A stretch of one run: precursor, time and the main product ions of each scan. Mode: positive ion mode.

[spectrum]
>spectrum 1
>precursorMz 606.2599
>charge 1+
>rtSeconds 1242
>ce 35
m/z=341.9892, I=5
m/z=475.1465, I=100

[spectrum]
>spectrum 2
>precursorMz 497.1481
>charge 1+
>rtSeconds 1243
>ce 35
m/z=235.0642, I=14
m/z=320.2402, I=8
m/z=336.2674, I=15
m/z=364.1335, I=100
m/z=382.2731, I=33
m/z=479.2825, I=30

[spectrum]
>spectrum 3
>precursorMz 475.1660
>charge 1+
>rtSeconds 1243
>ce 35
m/z=245.0493, I=7
m/z=246.1195, I=8
m/z=263.1379, I=14
m/z=264.0734, I=14
m/z=324.1151, I=4
m/z=325.0657, I=21
m/z=342.1053, I=26
m/z=343.1646, I=100
m/z=445.7061, I=4
m/z=458.1694, I=50

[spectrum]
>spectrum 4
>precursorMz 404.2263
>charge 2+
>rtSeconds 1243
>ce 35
m/z=231.2609, I=9
m/z=244.1842, I=92
m/z=245.1440, I=7
m/z=266.1883, I=12
m/z=317.4514, I=5
m/z=331.3067, I=10
m/z=376.2796, I=6
m/z=377.2815, I=9
m/z=381.4439, I=5
m/z=386.9081, I=15
m/z=394.2747, I=19
m/z=395.2676, I=21
m/z=396.0063, I=43
m/z=414.3396, I=5
m/z=542.3408, I=20
m/z=546.3892, I=11
m/z=547.3831, I=36
m/z=548.4395, I=10
m/z=564.4155, I=100
m/z=565.4698, I=32
m/z=661.5130, I=15
m/z=679.3675, I=5

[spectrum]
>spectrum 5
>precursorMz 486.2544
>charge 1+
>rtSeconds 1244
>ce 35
m/z=211.0861, I=11
m/z=241.0268, I=22
m/z=258.1135, I=88
m/z=259.0504, I=42
m/z=276.1902, I=37
m/z=321.2424, I=4
m/z=339.2124, I=11
m/z=373.2657, I=100
m/z=468.3885, I=13
m/z=469.3542, I=6

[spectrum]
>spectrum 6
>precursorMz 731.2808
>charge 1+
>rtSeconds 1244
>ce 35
m/z=451.3311, I=6
m/z=469.1769, I=8
m/z=580.2943, I=60
m/z=597.6844, I=8
m/z=598.3351, I=100
m/z=713.2478, I=16

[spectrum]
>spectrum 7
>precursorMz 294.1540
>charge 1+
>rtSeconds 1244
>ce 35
m/z=276.1340, I=100

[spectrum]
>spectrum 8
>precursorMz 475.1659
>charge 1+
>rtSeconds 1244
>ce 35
m/z=214.1115, I=5
m/z=245.1753, I=8
m/z=246.0838, I=9
m/z=262.7715, I=18
m/z=264.1843, I=13
m/z=324.2124, I=8
m/z=325.0379, I=19
m/z=342.1209, I=32
m/z=343.1708, I=100
m/z=458.1548, I=56

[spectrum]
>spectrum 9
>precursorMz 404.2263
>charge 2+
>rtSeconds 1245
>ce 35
m/z=146.9889, I=4
m/z=231.1664, I=9
m/z=244.1169, I=89
m/z=245.1895, I=7
m/z=266.2887, I=13
m/z=331.3066, I=7
m/z=376.2861, I=5
m/z=377.4295, I=9
m/z=386.9101, I=23
m/z=394.3499, I=17
m/z=395.7349, I=58
m/z=436.1964, I=4
m/z=524.4570, I=4
m/z=529.4029, I=5
m/z=542.2367, I=18
m/z=546.5068, I=15
m/z=547.4252, I=29
m/z=548.3799, I=14
m/z=564.4053, I=100
m/z=565.4193, I=28
m/z=661.5952, I=11
m/z=679.3638, I=5

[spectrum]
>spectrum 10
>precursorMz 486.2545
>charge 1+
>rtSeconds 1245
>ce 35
m/z=211.0825, I=10
m/z=226.1166, I=8
m/z=241.1289, I=19
m/z=258.1713, I=87
m/z=259.1708, I=47
m/z=276.1815, I=39
m/z=321.2346, I=8
m/z=339.1993, I=15
m/z=373.2284, I=100
m/z=468.2422, I=20
m/z=469.2751, I=6

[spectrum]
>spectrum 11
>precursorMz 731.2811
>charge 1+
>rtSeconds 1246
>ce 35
m/z=368.1114, I=4
m/z=469.3386, I=8
m/z=580.1990, I=57
m/z=598.1791, I=100
m/z=713.4913, I=15

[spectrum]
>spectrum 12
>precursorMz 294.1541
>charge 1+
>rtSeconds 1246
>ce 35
m/z=276.1234, I=100

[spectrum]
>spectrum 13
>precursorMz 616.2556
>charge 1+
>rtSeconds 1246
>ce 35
m/z=368.2022, I=12
m/z=451.2332, I=8
m/z=469.2327, I=39
m/z=526.1356, I=11
m/z=580.2518, I=7
m/z=598.3301, I=100

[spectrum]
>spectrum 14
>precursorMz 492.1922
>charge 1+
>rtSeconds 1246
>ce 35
m/z=195.0304, I=7
m/z=212.2059, I=20
m/z=258.0881, I=5
m/z=304.0809, I=10
m/z=357.2014, I=13
m/z=360.2894, I=14
m/z=361.1886, I=29
m/z=438.4945, I=5
m/z=442.3554, I=40
m/z=444.3916, I=5
m/z=446.1577, I=6
m/z=448.3821, I=15
m/z=461.7978, I=7
m/z=474.6600, I=49
m/z=475.3520, I=100

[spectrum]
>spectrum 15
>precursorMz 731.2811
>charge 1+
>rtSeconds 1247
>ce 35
m/z=469.2941, I=7
m/z=580.2393, I=64
m/z=598.1818, I=100
m/z=713.3190, I=18

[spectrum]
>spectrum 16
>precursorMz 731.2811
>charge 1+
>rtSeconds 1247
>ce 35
m/z=451.2916, I=4
m/z=452.1502, I=8
m/z=469.3891, I=14
m/z=530.6408, I=6
m/z=555.0530, I=5
m/z=580.3322, I=23
m/z=581.2829, I=25
m/z=598.2859, I=72
m/z=599.3071, I=100
m/z=713.5484, I=10
m/z=714.3626, I=7

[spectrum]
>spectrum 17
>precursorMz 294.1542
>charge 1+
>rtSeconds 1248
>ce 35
m/z=276.1365, I=100

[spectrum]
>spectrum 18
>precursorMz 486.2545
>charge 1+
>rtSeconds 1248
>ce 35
m/z=211.0326, I=12
m/z=212.1238, I=6
m/z=241.0963, I=16
m/z=258.1115, I=80
m/z=259.0876, I=71
m/z=260.0971, I=21
m/z=276.0863, I=47
m/z=277.1373, I=7
m/z=339.2090, I=16
m/z=340.2915, I=7
m/z=356.3105, I=13
m/z=357.2371, I=5
m/z=373.2806, I=100
m/z=374.3285, I=32
m/z=468.2073, I=9
m/z=469.3667, I=16

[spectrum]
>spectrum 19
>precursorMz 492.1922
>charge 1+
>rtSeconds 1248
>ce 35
m/z=198.9521, I=6
m/z=212.0225, I=6
m/z=279.7698, I=10
m/z=343.1487, I=13
m/z=360.1012, I=43
m/z=361.2047, I=18
m/z=405.0399, I=7
m/z=405.9364, I=9
m/z=422.2751, I=6
m/z=433.2969, I=10
m/z=434.1029, I=9
m/z=434.7099, I=9
m/z=441.9983, I=22
m/z=442.9677, I=40
m/z=448.2994, I=11
m/z=449.1620, I=18
m/z=456.3041, I=8
m/z=469.9452, I=6
m/z=474.5140, I=35
m/z=475.2892, I=100
m/z=483.3091, I=36
m/z=484.0070, I=16

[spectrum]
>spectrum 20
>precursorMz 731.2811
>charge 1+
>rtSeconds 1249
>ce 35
m/z=364.3257, I=4
m/z=368.2537, I=7
m/z=451.1826, I=7
m/z=469.3116, I=7
m/z=571.5460, I=4
m/z=580.2646, I=58
m/z=581.2952, I=52
m/z=598.1904, I=100
m/z=599.2092, I=66
m/z=713.3891, I=6
m/z=714.4055, I=19

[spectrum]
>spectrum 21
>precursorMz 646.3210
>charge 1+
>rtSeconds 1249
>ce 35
m/z=226.2451, I=11
m/z=244.2224, I=26
m/z=315.3026, I=7
m/z=385.0998, I=11
m/z=446.4216, I=17
m/z=517.3420, I=15
m/z=611.4789, I=5
m/z=628.4520, I=100
m/z=629.6083, I=5

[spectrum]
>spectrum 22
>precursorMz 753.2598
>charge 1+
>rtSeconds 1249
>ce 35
m/z=491.2885, I=16
m/z=548.4407, I=4
m/z=576.4396, I=9
m/z=592.4216, I=43
m/z=594.3730, I=5
m/z=620.3540, I=100
m/z=621.4134, I=7
m/z=638.4867, I=56
m/z=709.4289, I=11
m/z=735.3523, I=49
m/z=736.3920, I=24

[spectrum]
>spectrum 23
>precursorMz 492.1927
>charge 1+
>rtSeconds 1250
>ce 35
m/z=195.1747, I=5
m/z=212.0235, I=15
m/z=280.1306, I=15
m/z=281.2937, I=12
m/z=342.3585, I=6
m/z=343.3940, I=10
m/z=360.2791, I=17
m/z=361.2643, I=18
m/z=375.3939, I=6
m/z=386.2343, I=19
m/z=394.3272, I=17
m/z=405.3101, I=27
m/z=437.8017, I=12
m/z=442.6972, I=53
m/z=443.8416, I=11
m/z=447.5369, I=5
m/z=464.5473, I=5
m/z=465.1858, I=5
m/z=473.9467, I=29
m/z=475.1232, I=100
m/z=482.3364, I=9
m/z=483.8785, I=13

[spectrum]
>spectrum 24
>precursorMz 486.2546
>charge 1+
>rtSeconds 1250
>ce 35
m/z=211.0962, I=10
m/z=212.0674, I=5
m/z=226.0941, I=6
m/z=241.0108, I=19
m/z=242.0981, I=6
m/z=258.1514, I=100
m/z=259.1111, I=75
m/z=260.1843, I=16
m/z=276.1174, I=45
m/z=277.1045, I=16
m/z=339.1470, I=12
m/z=340.2294, I=4
m/z=356.1750, I=9
m/z=373.2239, I=85
m/z=374.3055, I=44
m/z=468.2599, I=13
m/z=469.2545, I=13
m/z=470.3800, I=5

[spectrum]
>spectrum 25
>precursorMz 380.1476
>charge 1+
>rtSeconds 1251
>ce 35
m/z=157.0953, I=7
m/z=205.0913, I=20
m/z=233.0345, I=100
m/z=362.2256, I=4

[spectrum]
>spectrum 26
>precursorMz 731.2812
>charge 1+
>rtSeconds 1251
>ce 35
m/z=451.3834, I=5
m/z=469.1494, I=12
m/z=470.3036, I=9
m/z=580.2183, I=43
m/z=581.2095, I=41
m/z=598.1840, I=100
m/z=599.2932, I=85
m/z=713.3376, I=16
m/z=714.2430, I=14

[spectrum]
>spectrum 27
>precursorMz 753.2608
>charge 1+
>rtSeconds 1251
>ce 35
m/z=463.3529, I=5
m/z=491.2017, I=14
m/z=576.2386, I=9
m/z=592.4276, I=35
m/z=620.3874, I=100
m/z=621.4345, I=4
m/z=637.6860, I=4
m/z=638.3505, I=65
m/z=663.3355, I=5
m/z=709.4117, I=14
m/z=735.3270, I=41
m/z=736.4100, I=27

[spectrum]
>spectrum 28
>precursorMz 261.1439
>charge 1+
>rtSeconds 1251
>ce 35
m/z=85.9288, I=9
m/z=129.9632, I=4
m/z=147.9902, I=100
m/z=215.0579, I=7
m/z=243.1225, I=27
m/z=252.2666, I=4

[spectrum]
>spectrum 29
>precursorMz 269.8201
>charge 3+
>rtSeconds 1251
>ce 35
m/z=129.9492, I=8
m/z=248.8000, I=9
m/z=254.5859, I=36
m/z=258.4533, I=41
m/z=274.1818, I=4
m/z=282.8166, I=20
m/z=317.3406, I=5
m/z=322.7395, I=9
m/z=331.2231, I=100
m/z=331.8675, I=16
m/z=339.8681, I=50
m/z=387.2663, I=13
m/z=395.9462, I=76

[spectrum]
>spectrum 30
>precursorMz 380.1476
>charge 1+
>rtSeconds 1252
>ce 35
m/z=157.0005, I=6
m/z=205.0683, I=22
m/z=233.0307, I=100

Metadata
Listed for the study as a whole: food metagenome, blank sample
Instrument: LTQ-FT (Thermo Fisher Scientific)
Sample: food: Cheeses (processed); organism: food metagenome
Study: Untargeted metabolome analysis of foods using LC-MS (1)
